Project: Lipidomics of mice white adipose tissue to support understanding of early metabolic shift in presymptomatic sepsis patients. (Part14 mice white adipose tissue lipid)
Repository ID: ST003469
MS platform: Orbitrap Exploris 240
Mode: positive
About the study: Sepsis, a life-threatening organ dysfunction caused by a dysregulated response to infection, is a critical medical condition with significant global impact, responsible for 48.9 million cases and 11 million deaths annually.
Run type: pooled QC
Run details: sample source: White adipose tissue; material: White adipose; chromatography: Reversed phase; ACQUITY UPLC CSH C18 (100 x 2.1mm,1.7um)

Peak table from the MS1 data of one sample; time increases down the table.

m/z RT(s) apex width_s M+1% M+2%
763.566 183 2.4e6 3 45 -
371.240 183 9.2e5 11 - -
214.918 183 2.5e6 3 - -
704.190 183 2.2e6 3 - -
515.329 183 2.0e6 3 - -
598.117 183 1.7e6 4 - -
580.106 183 1.7e6 5 - -
705.193 183 1.6e6 3 71 -
232.928 183 9.7e5 3 - -
255.944 184 1.2e6 3 - -
385.117 184 9.9e5 4 - -
411.243 184 8.9e5 4 - -
548.371 184 6.6e5 3 - -
854.210 185 1.2e6 4 70 63
760.256 185 6.4e5 6 74 -
778.212 185 2.7e6 5 61 47
671.135 186 6.5e6 4 63 49
654.125 186 1.3e6 5 58 -
716.192 186 8.3e5 3 - -
653.125 187 1.7e6 5 - -
744.223 187 1.0e6 3 - -
834.275 187 1.0e6 4 68 -
559.131 187 8.2e5 3 - -
820.222 187 1.6e6 3 - -
582.207 187 1.6e6 4 51 27
792.191 187 1.2e6 3 67 46
822.221 187 8.6e5 3 - -
729.122 188 1.6e6 4 51 48
487.375 188 6.2e5 5 - -
464.162 189 7.5e5 5 - -
511.256 189 6.2e5 6 - -
557.443 190 5.6e6 3 66 -
840.158 190 2.8e6 4 82 64
741.641 190 2.5e6 5 - -
770.535 190 2.3e6 4 58 -
341.305 190 2.1e6 4 29 -
791.548 190 2.1e6 3 39 37
741.580 190 9.7e5 3 41 -
443.268 191 5.4e6 5 23 -
763.566 191 5.1e6 5 49 15
746.596 191 5.0e6 5 - -
739.606 191 4.1e6 3 35 -
359.316 191 2.6e6 4 19 -
736.597 191 2.5e6 3 94 -
769.575 191 2.5e6 5 38 11
818.566 191 1.6e6 3 50 -
1121.867 191 1.5e6 3 - -
694.483 191 1.3e6 4 44 -
741.093 191 1.3e6 3 - -
397.272 191 1.1e6 3 - -
762.569 191 1.0e6 5 - -
900.801 191 9.9e5 4 50 -
874.785 191 8.5e5 4 77 -
902.816 191 7.5e5 4 62 -
876.799 191 6.2e5 4 - -
427.290 191 6.2e5 5 35 -
695.096 191 1.1e6 4 - -
373.081 192 2.1e6 8 34 -
706.170 192 1.9e6 4 - -
357.049 192 1.6e6 6 33 17
708.172 192 9.1e5 5 - -
477.355 192 9.0e5 3 - -
655.100 192 6.9e5 3 - -
433.066 193 6.7e5 3 - -
597.116 193 5.3e6 4 57 45
642.174 193 4.3e6 3 58 31
579.105 193 3.6e6 6 46 34
658.228 193 2.6e6 2 - -
657.193 193 1.1e6 5 - -
597.154 193 1.0e6 3 - -
360.362 193 7.2e5 38 - -
656.190 194 1.5e6 5 - -
564.251 195 4.0e6 4 50 27
359.029 195 3.5e6 5 36 27
203.086 195 2.8e6 5 - -
543.133 195 1.7e6 3 - -
281.053 195 1.5e6 6 - -
462.147 195 1.3e6 3 - -
536.219 195 1.3e6 3 - -
207.034 195 8.1e5 3 - -
658.202 195 7.0e6 5 - -
635.129 195 7.0e6 4 51 -
686.236 195 6.1e6 3 40 33
659.204 195 5.1e6 3 - -
672.218 195 4.2e6 3 51 49
660.203 195 3.7e6 4 50 22
651.102 195 3.0e6 3 65 50
341.019 195 1.3e6 3 - -
475.004 195 1.1e6 3 - -
227.452 195 6.3e5 6 - -
523.096 196 6.1e6 3 47 26
595.133 196 6.0e6 3 - -
596.135 196 4.2e6 3 58 -
464.373 196 2.7e6 4 28 -
563.074 196 9.7e5 5 - -
638.128 196 8.2e5 5 - -
413.267 196 7.5e5 2 - -
564.075 196 6.6e5 4 - -
537.149 197 7.1e6 4 - -
415.037 197 6.9e6 3 41 26
391.284 197 5.0e6 3 28 -
582.208 197 4.4e6 5 56 -
559.131 197 2.9e6 5 44 32
575.105 197 2.9e6 4 37 32
539.147 197 2.3e6 4 - -
536.165 197 1.8e6 3 - -
580.194 197 1.3e6 4 60 -
621.102 197 1.1e6 4 54 -
579.197 197 9.9e5 3 - -
451.094 197 6.4e5 3 - -
596.223 197 2.7e6 15 - -
598.222 197 1.3e6 6 32 -
563.166 197 6.9e5 3 - -
431.068 198 5.3e6 5 36 22
299.062 198 3.0e6 6 - -
505.086 198 2.3e6 4 49 -
642.210 198 1.6e6 5 55 40
835.275 198 1.4e6 3 63 -
834.275 198 1.3e6 5 - -
241.074 198 1.2e6 4 - -
489.056 198 1.1e6 3 46 -
300.061 198 7.2e5 5 - -
283.030 198 7.0e5 7 - -
764.159 198 3.9e6 4 70 60
684.258 198 3.5e6 5 62 38
672.243 198 1.8e6 6 - -
584.206 198 1.7e6 6 - -
807.244 198 1.1e6 4 75 -
806.244 198 1.0e6 3 - -
552.161 198 9.8e5 3 40 -
820.221 198 6.5e5 3 76 80
673.135 198 6.3e5 3 - -
379.321 198 6.2e5 10 25 -
688.161 199 6.2e6 6 - -
690.162 199 3.0e6 3 47 20
649.124 199 2.0e6 5 60 50
653.126 199 1.0e6 10 - -
792.191 199 9.4e5 3 74 51
716.192 199 8.4e5 3 44 -
729.121 199 7.8e5 3 70 -
672.136 199 6.7e5 5 - -
634.150 200 1.4e6 5 63 28
633.150 200 2.1e6 5 - -
409.272 200 8.5e5 4 24 -
240.096 200 7.4e5 40 - -
840.157 201 6.1e6 4 78 63
393.298 201 3.8e6 3 21 -
896.220 201 3.5e6 4 77 67
444.405 201 3.2e6 3 32 6
259.190 201 2.8e6 3 17 -
416.373 201 2.6e6 3 29 -
868.188 201 1.6e6 5 76 58
874.785 201 1.1e6 3 44 -
430.389 201 1.0e6 4 32 -
900.800 201 9.9e5 3 53 -
898.786 201 8.6e5 3 - -
872.770 201 7.6e5 3 57 -
381.336 202 9.4e5 3 - -
398.363 202 7.2e5 3 - -
690.138 202 3.8e6 3 61 48
838.178 203 8.1e5 10 - -
588.447 203 7.1e5 4 45 -
524.130 204 2.4e6 4 46 32
582.171 204 7.5e5 6 51 29
778.211 205 7.5e6 5 74 57
613.145 205 1.8e6 3 - -
452.446 205 1.2e6 4 32 -
806.244 205 9.7e5 4 - -
807.244 205 9.2e5 4 69 36
598.111 205 6.9e5 5 57 35
506.209 206 2.5e6 3 44 35
499.107 206 1.5e6 3 34 29
299.062 207 8.5e6 5 - -
723.588 207 7.1e6 3 50 15
684.257 207 6.0e6 4 58 -
461.151 207 5.1e6 4 31 26
298.082 207 3.7e6 4 - -
649.124 207 3.6e6 3 47 -
281.051 207 3.5e6 4 19 12
299.078 207 2.6e6 4 14 -
482.173 207 2.6e6 4 17 -
221.084 207 2.3e6 3 - -
300.061 207 2.2e6 4 - -
239.095 207 2.0e6 4 - -
375.095 207 1.3e6 4 15 -
301.058 207 1.2e6 5 17 -
429.089 208 8.1e6 3 34 22
670.242 208 6.7e6 5 60 -
362.298 208 5.6e6 4 42 -
503.107 208 4.7e6 4 45 25
447.099 208 3.8e6 4 36 23
415.036 208 2.0e6 4 35 23
435.063 208 6.2e5 3 - -
523.096 208 5.5e6 4 - -
202.078 208 5.1e6 5 11 -
524.096 208 3.1e6 3 - -
563.074 208 2.7e6 4 58 37
525.094 208 2.3e6 3 28 -
656.191 208 2.3e6 3 57 -
475.003 208 1.7e6 4 49 34
